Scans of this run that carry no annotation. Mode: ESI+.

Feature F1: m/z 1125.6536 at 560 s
81.069 (1), 85.027 (2), 91.038 (2), 95.084 (1), 97.027 (2), 127.039 (1), 337.273 (1), 347.094 (6), 365.105 (2), 509.147 (6), 521.308 (7), 522.311 (1), 525.141 (1), 527.157 (2), 528.195 (1), 567.188 (5), 683.359 (2), 801.546 (3), 802.552 (1), 845.411 (31), 846.415 (7), 1125.654 (100)

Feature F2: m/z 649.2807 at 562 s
199.133 (1), 283.263 (2), 607.261 (1), 608.254 (100), 609.256 (21), 626.264 (2), 649.280 (15)

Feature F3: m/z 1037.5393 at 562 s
184.073 (24), 232.094 (5), 416.139 (7), 444.134 (7), 513.165 (8), 518.208 (13), 528.191 (4), 529.199 (10), 542.208 (4), 545.194 (7), 608.254 (67), 609.256 (19), 649.280 (17), 650.281 (7), 671.314 (15), 689.323 (13), 742.363 (71), 743.366 (15), 760.373 (100), 761.376 (20), 783.389 (5), 828.344 (4)

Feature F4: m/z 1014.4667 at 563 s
528.191 (2), 540.192 (2), 606.256 (1), 607.259 (1), 608.254 (100), 609.256 (20), 626.263 (2), 649.280 (27), 650.284 (6), 737.296 (1), 817.359 (3)

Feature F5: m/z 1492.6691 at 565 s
606.255 (4), 607.260 (2), 608.253 (100), 609.255 (14), 626.263 (1), 649.279 (22), 650.282 (4), 938.352 (2), 939.355 (4), 940.346 (59), 941.348 (12), 1492.668 (47)

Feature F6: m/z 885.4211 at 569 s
607.262 (1), 608.254 (100), 609.256 (21), 626.264 (2), 649.280 (11), 650.283 (3)

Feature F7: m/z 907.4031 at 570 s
280.131 (8), 281.135 (1), 282.146 (43), 283.150 (4), 298.141 (19), 299.149 (19), 300.153 (2), 323.173 (2), 339.168 (1), 340.176 (1), 372.087 (4), 389.089 (1), 583.185 (2), 595.219 (1), 608.254 (7), 609.257 (2), 613.233 (18), 614.236 (4), 631.244 (2), 632.247 (1), 649.279 (1), 907.403 (100)

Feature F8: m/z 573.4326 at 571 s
81.070 (1), 95.086 (1), 177.088 (100), 178.093 (4), 193.120 (3), 207.099 (55), 208.102 (3), 223.130 (2), 253.141 (13), 270.279 (8), 271.283 (2), 283.151 (17), 301.162 (2), 329.193 (9), 465.354 (5)

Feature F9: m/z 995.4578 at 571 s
306.279 (2), 606.255 (1), 607.261 (2), 608.254 (100), 609.256 (20), 626.264 (3), 649.280 (27), 650.283 (6)

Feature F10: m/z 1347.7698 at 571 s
447.074 (2), 470.091 (1), 485.090 (1), 503.100 (1), 606.258 (3), 607.261 (2), 608.254 (100), 609.256 (17), 626.264 (3), 649.280 (29), 650.283 (5), 654.369 (2), 734.335 (3), 747.318 (4)

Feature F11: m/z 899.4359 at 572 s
67.054 (2), 81.070 (3), 83.085 (1), 95.086 (4), 97.101 (1), 109.101 (2), 121.101 (1), 184.073 (4), 251.092 (6), 467.374 (2), 606.259 (2), 608.254 (62), 609.257 (15), 621.273 (1), 622.269 (100), 623.272 (25), 626.264 (1), 640.282 (3), 649.281 (17), 650.282 (3), 663.296 (28), 664.299 (8)

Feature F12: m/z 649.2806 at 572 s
607.261 (1), 608.254 (100), 609.256 (22), 626.265 (2), 649.280 (16)

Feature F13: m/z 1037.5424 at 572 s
184.073 (16), 232.094 (4), 416.140 (8), 444.134 (8), 513.166 (8), 518.208 (14), 529.199 (11), 542.207 (5), 545.195 (6), 608.254 (62), 609.257 (17), 649.280 (16), 650.282 (7), 671.314 (15), 689.323 (14), 712.338 (3), 742.363 (68), 743.366 (14), 760.373 (100), 761.377 (21), 783.388 (3), 828.344 (4)

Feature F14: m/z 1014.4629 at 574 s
528.191 (1), 540.191 (2), 606.255 (2), 607.261 (2), 608.254 (100), 609.256 (18), 626.266 (2), 649.280 (27), 650.283 (5), 737.300 (1), 817.359 (3)

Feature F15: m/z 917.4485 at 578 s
67.053 (1), 81.068 (1), 95.083 (2), 262.180 (4), 278.172 (1), 521.172 (1), 527.299 (1), 606.257 (2), 607.254 (2), 608.254 (100), 609.256 (23), 626.261 (2), 637.481 (3), 640.280 (9), 641.282 (2), 649.280 (29), 650.282 (7), 681.304 (1)

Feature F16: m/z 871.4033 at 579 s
67.054 (4), 81.070 (5), 83.086 (2), 93.070 (2), 95.086 (4), 109.101 (3), 135.117 (2), 184.074 (4), 199.133 (2), 277.215 (3), 279.231 (2), 311.294 (2), 594.238 (100), 595.242 (23), 608.254 (63), 609.256 (28), 610.260 (5), 612.247 (3), 635.265 (26), 636.268 (7), 649.280 (16), 650.284 (8)

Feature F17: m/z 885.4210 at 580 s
607.261 (2), 608.254 (100), 609.256 (22), 626.264 (2), 649.280 (11), 650.282 (3)

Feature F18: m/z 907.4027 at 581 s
280.131 (8), 281.135 (1), 282.147 (41), 283.150 (5), 298.141 (18), 299.149 (19), 300.153 (2), 323.173 (2), 339.166 (1), 340.175 (1), 372.087 (3), 389.089 (1), 583.183 (2), 595.225 (1), 608.254 (7), 609.257 (1), 613.233 (17), 614.236 (4), 631.243 (2), 632.245 (1), 649.277 (1), 907.403 (100)

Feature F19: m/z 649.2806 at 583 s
607.262 (1), 608.254 (100), 609.256 (20), 626.264 (2), 649.280 (16)

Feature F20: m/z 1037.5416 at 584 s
184.073 (10), 416.139 (9), 444.135 (9), 459.120 (4), 513.165 (10), 518.207 (18), 528.191 (5), 529.199 (15), 542.207 (6), 545.195 (9), 546.200 (4), 608.254 (73), 609.256 (15), 649.280 (18), 650.281 (8), 671.314 (19), 689.323 (15), 742.363 (72), 743.367 (14), 760.373 (100), 761.376 (21), 783.387 (4)

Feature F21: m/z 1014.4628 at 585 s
528.191 (2), 540.192 (2), 606.258 (2), 607.260 (2), 608.254 (100), 609.257 (16), 626.265 (3), 649.280 (28), 650.283 (5), 737.292 (1), 817.358 (3)

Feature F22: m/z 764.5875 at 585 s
57.070 (2), 67.054 (4), 69.070 (1), 71.086 (2), 73.029 (3), 81.070 (2), 83.086 (1), 95.085 (2), 109.101 (6), 120.966 (2), 164.008 (1), 184.074 (8), 185.077 (2), 186.078 (2), 199.133 (94), 200.136 (7), 305.150 (1), 309.278 (2), 311.294 (100), 312.298 (14), 389.207 (1), 764.593 (4)

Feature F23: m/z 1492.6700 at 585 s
606.256 (3), 607.261 (2), 608.253 (100), 609.255 (15), 626.263 (1), 649.279 (23), 650.282 (4), 938.353 (2), 939.356 (4), 940.346 (59), 941.348 (13), 1492.668 (48)

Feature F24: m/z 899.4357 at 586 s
67.054 (2), 69.937 (2), 81.070 (3), 85.076 (2), 93.070 (1), 95.085 (3), 109.101 (2), 184.074 (1), 199.133 (1), 233.081 (1), 251.092 (5), 406.187 (1), 608.254 (57), 609.257 (13), 621.272 (1), 622.269 (100), 623.272 (25), 640.277 (2), 649.280 (15), 650.282 (4), 663.296 (27), 664.299 (6)

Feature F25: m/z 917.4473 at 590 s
81.068 (2), 95.083 (2), 109.099 (1), 262.180 (2), 278.175 (9), 279.179 (8), 280.181 (3), 319.222 (1), 606.253 (2), 607.257 (2), 608.254 (100), 609.256 (22), 610.261 (1), 626.265 (3), 637.479 (3), 640.279 (9), 641.286 (2), 649.280 (29), 650.282 (7), 681.304 (1)

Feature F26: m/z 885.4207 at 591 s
606.255 (1), 607.262 (2), 608.254 (100), 609.256 (18), 626.264 (2), 649.280 (12), 650.283 (2)

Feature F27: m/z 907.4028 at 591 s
280.131 (7), 281.134 (1), 282.146 (38), 283.150 (4), 298.141 (16), 299.149 (18), 300.153 (2), 323.173 (3), 339.165 (1), 340.175 (1), 372.087 (3), 389.090 (1), 583.184 (2), 595.222 (1), 608.254 (6), 609.256 (1), 613.232 (18), 614.236 (4), 631.242 (2), 632.249 (1), 649.277 (1), 907.403 (100)

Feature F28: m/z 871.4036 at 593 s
67.054 (4), 71.086 (2), 81.070 (5), 95.085 (6), 109.101 (4), 121.101 (3), 123.117 (3), 135.117 (3), 184.074 (3), 277.216 (4), 279.232 (2), 594.238 (100), 595.241 (26), 608.254 (69), 609.256 (40), 610.257 (9), 612.248 (2), 635.264 (28), 636.268 (8), 649.280 (19), 650.285 (9), 651.288 (2)

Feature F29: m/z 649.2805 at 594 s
607.262 (1), 608.254 (100), 609.256 (20), 626.264 (2), 649.280 (21)

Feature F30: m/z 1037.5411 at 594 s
184.074 (5), 416.139 (11), 417.074 (5), 433.215 (5), 444.135 (10), 513.166 (10), 518.208 (17), 529.199 (17), 542.207 (6), 545.196 (9), 546.201 (4), 608.254 (81), 609.257 (23), 649.280 (18), 650.282 (8), 671.314 (20), 689.324 (15), 712.338 (4), 742.363 (72), 743.366 (13), 760.373 (100), 761.376 (20)

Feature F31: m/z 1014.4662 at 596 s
528.191 (2), 540.193 (2), 606.252 (1), 607.260 (1), 608.254 (100), 609.256 (21), 626.264 (2), 649.280 (27), 650.283 (7), 817.357 (3)

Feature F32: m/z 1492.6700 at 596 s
606.256 (3), 607.261 (3), 608.253 (100), 609.255 (14), 626.262 (1), 649.279 (24), 650.282 (4), 938.352 (2), 939.356 (4), 940.346 (56), 941.348 (10), 1492.668 (32)

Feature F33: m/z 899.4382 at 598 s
67.054 (2), 81.070 (3), 83.085 (1), 95.085 (3), 109.101 (2), 121.101 (2), 251.091 (2), 406.185 (2), 407.188 (1), 608.254 (55), 609.256 (14), 621.273 (1), 622.269 (100), 623.272 (26), 626.266 (1), 640.277 (2), 649.281 (15), 650.282 (4), 663.296 (27), 664.300 (8), 899.440 (1)

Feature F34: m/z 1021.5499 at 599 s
306.279 (3), 308.294 (1), 518.208 (1), 606.256 (2), 607.260 (2), 608.254 (100), 609.256 (17), 626.263 (3), 649.280 (28), 650.282 (5), 744.292 (2), 744.376 (4)

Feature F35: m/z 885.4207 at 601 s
607.261 (1), 608.254 (100), 609.256 (21), 626.264 (2), 649.280 (12), 650.282 (3)

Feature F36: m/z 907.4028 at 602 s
81.070 (1), 95.086 (1), 280.131 (7), 281.135 (1), 282.146 (37), 283.150 (3), 298.141 (17), 299.149 (18), 300.152 (2), 323.173 (3), 339.169 (1), 340.175 (1), 372.087 (3), 389.089 (1), 583.183 (2), 608.254 (6), 609.256 (1), 613.232 (18), 614.236 (4), 631.243 (2), 649.281 (1), 907.403 (100)

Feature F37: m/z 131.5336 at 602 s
86.097 (42), 87.004 (26), 88.004 (65), 89.002 (10), 97.010 (42), 98.007 (10), 100.014 (8), 110.020 (10), 111.020 (100), 112.018 (33), 115.964 (7)

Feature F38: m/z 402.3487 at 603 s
57.070 (3), 69.070 (4), 71.086 (3), 83.086 (5), 85.101 (2), 97.101 (4), 111.117 (2), 121.065 (2), 124.052 (2), 136.052 (26), 137.060 (62), 138.068 (39), 149.060 (3), 149.096 (2), 150.068 (15), 151.075 (2), 163.076 (8), 177.091 (82), 178.095 (6), 191.107 (5), 192.115 (3), 402.349 (100)

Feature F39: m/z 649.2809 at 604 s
607.261 (1), 608.254 (100), 609.256 (21), 626.263 (2), 649.280 (25)

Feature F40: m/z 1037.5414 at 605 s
416.139 (5), 444.135 (5), 513.166 (5), 518.207 (10), 529.198 (8), 542.208 (3), 545.194 (5), 606.258 (14), 607.262 (5), 608.254 (100), 609.256 (8), 626.265 (2), 647.286 (4), 649.280 (27), 650.281 (5), 671.313 (11), 689.323 (7), 712.338 (2), 742.363 (38), 743.366 (8), 760.372 (51), 761.376 (10)

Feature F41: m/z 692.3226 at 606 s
262.180 (5), 278.175 (2), 606.256 (5), 607.264 (2), 608.254 (100), 609.256 (21), 626.262 (3), 649.281 (26), 650.283 (8)

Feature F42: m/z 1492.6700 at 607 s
606.256 (3), 607.261 (3), 608.253 (100), 609.255 (15), 626.263 (1), 649.279 (25), 650.282 (4), 938.353 (2), 939.357 (4), 940.346 (60), 941.348 (12), 1492.668 (50)

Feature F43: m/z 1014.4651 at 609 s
528.194 (1), 540.193 (2), 606.253 (1), 607.262 (1), 608.254 (100), 609.256 (21), 626.266 (2), 649.280 (27), 650.283 (7), 737.293 (1), 817.358 (2)

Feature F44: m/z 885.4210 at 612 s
607.262 (1), 608.254 (100), 609.256 (22), 626.264 (2), 649.280 (13), 650.283 (3)

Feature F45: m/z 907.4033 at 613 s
81.070 (1), 95.086 (1), 109.101 (1), 280.131 (7), 282.146 (36), 283.150 (4), 298.141 (16), 299.149 (17), 300.153 (2), 323.173 (3), 340.176 (1), 372.087 (3), 389.090 (1), 577.516 (1), 583.185 (2), 608.254 (6), 609.257 (2), 613.232 (17), 614.235 (3), 631.243 (2), 649.279 (1), 907.403 (100)

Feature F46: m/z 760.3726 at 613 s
60.081 (2), 86.096 (8), 125.000 (3), 144.102 (2), 184.073 (100), 185.077 (2), 236.149 (15), 334.110 (2), 416.139 (2), 433.213 (2), 480.368 (4), 498.379 (11), 529.199 (8), 545.193 (4), 570.224 (2), 608.254 (6), 649.278 (2), 671.315 (7), 689.324 (7), 712.337 (2), 742.366 (3), 760.374 (21)

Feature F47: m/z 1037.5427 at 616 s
416.139 (9), 417.074 (4), 444.135 (9), 483.211 (4), 513.165 (9), 518.207 (15), 528.191 (4), 529.199 (14), 542.208 (6), 545.194 (8), 608.254 (67), 609.256 (15), 649.280 (18), 650.280 (8), 671.313 (18), 689.324 (15), 712.341 (4), 742.363 (69), 743.366 (16), 760.373 (100), 761.376 (24), 783.388 (4)

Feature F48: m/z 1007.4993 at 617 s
306.279 (1), 606.254 (2), 607.263 (1), 608.254 (100), 609.257 (21), 626.266 (3), 649.281 (27), 650.283 (7)

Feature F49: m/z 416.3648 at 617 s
58.065 (2), 122.073 (2), 123.081 (1), 134.096 (2), 135.080 (1), 138.068 (2), 143.082 (1), 150.068 (26), 151.075 (100), 152.083 (11), 163.075 (2), 164.083 (5), 177.091 (4), 191.107 (27), 192.110 (3), 200.092 (1), 205.122 (2), 370.116 (4), 373.310 (1), 375.120 (2), 393.132 (4), 416.365 (57)

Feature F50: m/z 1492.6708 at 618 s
606.256 (4), 607.261 (3), 608.254 (100), 609.256 (14), 626.264 (2), 649.280 (25), 650.282 (4), 938.352 (3), 939.356 (5), 940.347 (69), 941.349 (13), 1492.669 (54)

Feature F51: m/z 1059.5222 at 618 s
236.089 (13), 282.146 (13), 298.142 (3), 299.149 (13), 380.220 (8), 432.250 (3), 450.261 (36), 451.264 (7), 522.182 (4), 523.187 (15), 608.254 (51), 609.259 (10), 613.234 (3), 617.270 (3), 648.246 (60), 649.265 (19), 765.348 (10), 782.353 (11), 783.363 (6), 800.365 (10), 801.373 (3), 1059.524 (100)

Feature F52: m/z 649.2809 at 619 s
607.261 (2), 608.254 (100), 609.256 (21), 626.264 (2), 649.280 (24)

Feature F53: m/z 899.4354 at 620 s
67.054 (2), 69.070 (2), 81.070 (3), 83.085 (1), 95.086 (3), 107.085 (1), 109.101 (2), 119.086 (2), 121.101 (1), 363.175 (1), 608.254 (56), 609.257 (11), 616.501 (1), 621.277 (2), 622.269 (100), 623.272 (27), 640.280 (2), 649.279 (15), 650.286 (4), 663.296 (33), 664.300 (8), 899.442 (1)

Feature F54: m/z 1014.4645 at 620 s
87.044 (2), 199.133 (3), 200.137 (1), 215.128 (2), 528.192 (2), 540.192 (2), 606.259 (1), 607.260 (1), 608.254 (100), 609.256 (21), 626.264 (3), 649.280 (27), 650.284 (6), 737.291 (1), 817.358 (2)

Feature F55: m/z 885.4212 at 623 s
251.091 (1), 607.262 (1), 608.254 (100), 609.256 (22), 626.265 (2), 649.280 (14), 650.283 (4)

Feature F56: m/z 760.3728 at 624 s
60.081 (3), 86.096 (9), 125.000 (4), 144.102 (3), 184.074 (100), 185.077 (3), 236.149 (17), 334.111 (4), 416.140 (3), 433.216 (3), 480.368 (5), 498.379 (11), 529.200 (11), 530.203 (3), 545.196 (5), 608.254 (7), 671.314 (10), 672.317 (3), 689.323 (8), 712.337 (3), 742.363 (4), 760.375 (23)

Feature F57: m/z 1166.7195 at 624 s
606.257 (2), 607.261 (2), 608.254 (100), 609.256 (15), 626.264 (3), 649.280 (31), 650.283 (5)

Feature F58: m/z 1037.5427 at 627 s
416.139 (8), 444.135 (7), 483.209 (4), 513.165 (8), 518.208 (15), 528.191 (4), 529.200 (12), 542.207 (5), 545.194 (7), 546.200 (4), 608.254 (58), 609.257 (13), 649.280 (16), 650.281 (7), 671.314 (16), 689.324 (15), 712.341 (4), 742.363 (68), 743.366 (16), 760.373 (100), 761.376 (23), 783.387 (4)

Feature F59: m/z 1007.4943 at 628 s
352.191 (1), 606.252 (1), 607.260 (1), 608.254 (100), 609.256 (22), 626.264 (2), 649.281 (30), 650.284 (7)

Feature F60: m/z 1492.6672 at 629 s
581.172 (1), 606.256 (4), 607.261 (3), 608.254 (100), 609.256 (15), 626.264 (3), 647.280 (1), 649.280 (27), 650.283 (4), 938.352 (2), 939.358 (5), 940.347 (71), 941.349 (14), 1492.669 (69)

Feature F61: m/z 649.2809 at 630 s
383.141 (2), 439.203 (3), 495.265 (4), 551.328 (1), 607.260 (1), 608.254 (100), 609.256 (21), 626.264 (2), 649.280 (24)

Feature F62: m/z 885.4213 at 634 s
251.091 (1), 607.262 (1), 608.254 (100), 609.256 (25), 626.264 (2), 649.280 (16), 650.283 (4)

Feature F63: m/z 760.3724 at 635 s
86.096 (9), 125.000 (4), 144.102 (3), 184.073 (100), 236.149 (22), 334.110 (5), 416.138 (4), 433.214 (4), 480.368 (7), 498.379 (13), 518.207 (3), 529.199 (16), 530.203 (3), 545.193 (6), 570.225 (4), 608.255 (10), 671.313 (14), 672.319 (4), 689.322 (11), 690.328 (3), 742.364 (5), 760.374 (32)

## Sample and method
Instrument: Q Exactive
Preparation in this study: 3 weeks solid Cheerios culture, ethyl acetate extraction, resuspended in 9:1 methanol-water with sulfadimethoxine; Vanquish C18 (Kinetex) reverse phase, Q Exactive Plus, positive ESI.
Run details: extract: ethyl acetate; time: 3 weeks; run type: medium control; material: fungal culture extract; method: C18 reverse phase, positive ESI, Q Exactive
Study: Chemical and Genetic Fungal Diversity
